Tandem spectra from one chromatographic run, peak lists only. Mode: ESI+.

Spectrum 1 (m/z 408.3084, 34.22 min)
81.0184 12
89.0642 12
94.0275 42
149.0193 5
150.0867 11
164.0986 17
195.1231 64
221.1845 13
250.1690 21
250.1836 42
266.1684 100

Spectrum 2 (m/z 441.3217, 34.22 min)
57.0712 100

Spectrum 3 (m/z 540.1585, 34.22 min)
73.0515 3
133.0799 12
256.2625 11
283.0476 41
283.2625 12
284.0493 23
311.2957 12
327.1960 100
523.4268 16

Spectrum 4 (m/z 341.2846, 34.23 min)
65.0409 7
77.0392 45
91.0581 24
139.0570 30
152.0542 32
152.0624 100
165.0691 33
168.0533 44
181.0668 75
182.0745 69
265.0698 14

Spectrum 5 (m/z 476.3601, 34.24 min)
57.0708 31
83.0534 5
109.1038 12
131.0321 14
185.0721 28
313.2715 42
313.2869 42
441.3130 100
441.3373 75

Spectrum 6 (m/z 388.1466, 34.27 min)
73.0471 20
111.0454 4
129.0577 7
133.0118 5
178.9631 2
222.9332 3
222.9490 2
248.9920 9
250.9539 3
250.9694 20
265.0190 9
266.9709 2
266.9965 100
268.9822 8
281.0352 2
281.0579 14
355.0658 70
371.0979 15

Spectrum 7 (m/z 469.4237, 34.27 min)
57.0723 5
60.0475 14
231.2591 3
469.4237 100

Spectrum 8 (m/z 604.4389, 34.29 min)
111.0457 1
185.0770 15
185.0867 9
313.2781 24
331.1358 7
441.3257 100
604.4431 3

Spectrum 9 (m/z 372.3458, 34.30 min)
73.0511 19
74.0458 5
106.0909 5
129.0573 10
133.0054 4
178.9659 5
222.9458 8
223.9278 26
248.9927 11
249.9802 6
250.9753 3
251.9664 46
266.0183 20
266.0391 14
266.9917 17
267.0039 11
267.9985 100
281.0424 9
282.0393 9
282.0529 12
356.0684 46

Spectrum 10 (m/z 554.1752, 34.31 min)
73.0465 8
190.9992 2
207.0310 45
209.0204 2
222.9321 3
223.0624 40
225.0413 3
248.9905 4
250.9529 3
250.9637 7
265.0197 12
266.9965 60
281.0349 8
281.0477 30
281.0635 10
285.0002 7
297.0708 3
297.0795 20
339.0435 2
341.0225 10
355.0696 100
371.0725 11
371.1025 55
536.4965 3

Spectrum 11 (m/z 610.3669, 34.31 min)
73.0489 7
147.0660 11
149.0503 1
207.0294 5
221.0845 20
248.9863 5
250.9666 6
265.0117 1
265.0217 5
266.1657 4
267.0014 42
268.9809 3
280.1653 2
281.0478 25
281.0688 7
282.2764 5
326.9698 11
355.0687 100
371.0984 1
384.9572 3
399.7134 1
400.9862 25
415.0405 4
441.3076 1
463.2986 5
464.2897 4
489.0430 6
565.5671 1
577.1400 2
610.3636 15

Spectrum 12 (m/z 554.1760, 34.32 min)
73.0501 8
207.0335 37
223.0625 49
248.9861 3
250.9686 2
265.0055 5
265.0259 10
266.9990 29
281.0509 44
341.0006 8
355.0700 100
371.0997 66
371.1149 10
429.0959 9

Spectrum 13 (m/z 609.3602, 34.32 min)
353.1214 12
463.2821 2
463.3049 3
463.3140 12
463.3231 2
609.3563 100

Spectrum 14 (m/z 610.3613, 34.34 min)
73.0491 5
147.0663 9
207.0275 2
207.0429 1
221.0848 26
248.9764 1
248.9931 2
250.9636 7
265.0222 3
266.9963 38
281.0479 25
285.0101 2
326.9555 3
326.9724 6
339.0434 1
355.0687 100
371.0970 5
384.9384 2
400.9870 17
415.0340 7
415.0594 4
489.0514 4
577.1254 1
610.3693 19

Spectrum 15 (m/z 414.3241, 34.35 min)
57.0744 7
67.0559 7
366.4132 35
396.4081 100
396.4176 36

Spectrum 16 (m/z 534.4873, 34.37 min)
80.9480 9
256.2536 4
256.2683 21
401.0904 5
534.4947 100

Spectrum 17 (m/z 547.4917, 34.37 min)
160.1322 1
193.0128 10
305.1350 11
511.4680 4
529.4547 3
529.4841 16
547.4922 100

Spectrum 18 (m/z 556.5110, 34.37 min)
256.2649 3
282.2719 5
283.0418 3
283.2448 2
283.2658 21
284.2635 6
300.2716 22
311.2934 16
556.5109 100

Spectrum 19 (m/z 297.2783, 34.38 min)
73.0491 9
79.0552 17
190.9958 24
191.0070 5
202.9934 10
205.0182 24
207.0362 12
248.9788 8
248.9879 59
249.0128 11
265.0182 55
265.0328 17
281.0510 100

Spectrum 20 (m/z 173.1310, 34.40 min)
69.0466 69
71.0632 100
76.0178 28
76.0255 21
88.0105 15
90.9016 15
91.0571 23
103.0283 40
155.0660 10
158.0840 10

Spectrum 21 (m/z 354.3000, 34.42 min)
59.0520 1
67.0566 7
69.0718 16
83.0837 3
105.0719 4
107.0872 2
109.0973 2
133.0989 9
137.1031 6
142.1572 33
154.1171 13
186.1535 2
245.2138 8
263.2312 35
280.2594 36
280.2725 9
312.2938 10
312.3078 16
354.2976 100

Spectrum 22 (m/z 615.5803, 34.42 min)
133.0824 5
225.0581 7
613.6387 8
615.5768 100

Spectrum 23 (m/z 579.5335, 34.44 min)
55.0577 15
579.5323 100

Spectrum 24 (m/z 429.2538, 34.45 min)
55.0602 1
57.0713 1
69.0695 1
83.0889 3
93.0724 1
97.1017 2
107.0829 2
109.1012 1
121.1067 1
135.1114 1
142.1264 1
149.1308 2
184.1702 1
191.1798 2
212.1985 3
247.2336 1
261.2593 2
268.2561 3
296.2949 3
303.3048 13
321.3119 17
321.3342 3
337.2741 3
338.3083 2
338.3408 100
338.3911 2
384.3511 1

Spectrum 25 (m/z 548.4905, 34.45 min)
306.1508 13
530.4767 17
548.4921 100

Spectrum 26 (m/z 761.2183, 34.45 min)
207.0248 25
267.0059 4
281.0581 8
282.0485 8
284.0526 27
357.0553 14
506.0927 22
506.1308 11
761.2141 100

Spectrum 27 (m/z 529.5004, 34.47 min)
71.0844 3
283.2628 66
284.2451 3
284.2686 87
311.2674 2
312.2953 4
312.3065 6
396.2426 8
397.2743 4
529.5021 100

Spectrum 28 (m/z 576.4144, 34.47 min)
67.0525 11
119.0837 30
576.4105 100

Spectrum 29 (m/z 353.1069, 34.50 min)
55.0562 100

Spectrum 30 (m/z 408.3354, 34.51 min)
102.1321 1
250.1762 7
360.3158 12
360.3308 2
361.3200 2
361.3361 3
362.3290 64
391.3235 3
408.3378 100

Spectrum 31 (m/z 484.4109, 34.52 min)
59.0622 10
101.0694 41
101.0766 19
228.2440 86
256.2638 10
392.2713 100

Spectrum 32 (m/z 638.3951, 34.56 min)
79.0571 1
80.9516 2
164.9151 1
184.8905 1
196.8642 1
213.1098 1
227.1973 1
269.2559 6
282.2623 1
309.3035 2
309.3240 5
310.3124 20
311.3033 1
327.3441 2
337.8949 1
427.2854 2
437.1906 2
438.4190 2
464.3121 3
470.3549 2
476.6871 2
492.3393 8
520.6409 2
593.5683 5
593.5998 14
593.6225 5
621.4930 1
638.3959 100

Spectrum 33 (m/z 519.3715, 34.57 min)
136.0599 3
147.0636 2
250.0684 53
281.0525 52
306.1299 29
362.1876 100
418.2367 12
418.2572 19
474.3063 87

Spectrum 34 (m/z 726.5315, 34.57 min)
83.0476 3
91.0518 2
119.0854 25
129.0494 2
135.0822 2
199.1085 4
199.1434 5
324.9810 3
413.3243 11
413.3487 7
453.3364 4
453.3709 6
681.4166 11
681.4677 100
726.5356 85

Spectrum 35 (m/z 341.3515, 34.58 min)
56.0629 6
65.0407 34
67.0566 5
71.0877 7
72.0862 2
77.0436 7
79.0559 19
80.9510 15
91.0562 40
125.1184 6
130.0800 10
138.9909 7
151.0540 24
152.0616 100
165.0666 68
166.0844 11
167.0863 22
168.0629 36
181.0609 21
182.0723 34
185.0975 15
187.0268 4
215.0282 33
228.0968 30
229.0386 51
229.0500 8
242.1112 30
247.0412 20
251.0429 18
265.0540 5
296.2840 14
296.3095 10
305.0715 5
341.3553 16

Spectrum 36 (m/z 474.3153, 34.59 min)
90.0888 6
156.0220 7
250.0647 31
289.1060 3
306.1217 33
339.3533 46
360.3258 64
362.1793 21
362.1922 45
406.3308 100
418.2491 45
418.2704 24
428.2417 4
439.3463 25
474.3118 4

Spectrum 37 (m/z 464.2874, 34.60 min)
80.9487 5
171.1383 3
283.2663 1
360.3212 33
360.3369 18
406.3231 100
406.3541 7

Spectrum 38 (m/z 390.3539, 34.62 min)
73.0490 4
74.0513 2
75.0453 3
149.0297 3
251.9657 2
267.9937 1
268.9967 24
344.3510 100
357.0533 6
357.0762 11
373.1201 1
390.3575 8

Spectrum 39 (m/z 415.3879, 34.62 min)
91.0580 11
95.0821 3
117.0763 4
119.0840 100
135.0797 6
303.2979 6
321.3175 38
338.3422 68

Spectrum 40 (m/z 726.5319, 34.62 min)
104.0623 3
119.0861 39
129.0566 3
135.0840 9
406.3150 4
413.3388 6
453.3486 19
681.4672 50
681.5015 29
726.5324 100

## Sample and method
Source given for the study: vinegar
MS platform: Agilent 5977B,  TripleTOF5600
Material: commercial vinegar
Project: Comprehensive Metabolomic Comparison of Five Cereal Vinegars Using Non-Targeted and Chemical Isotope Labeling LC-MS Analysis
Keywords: GC-MS, LC-MS
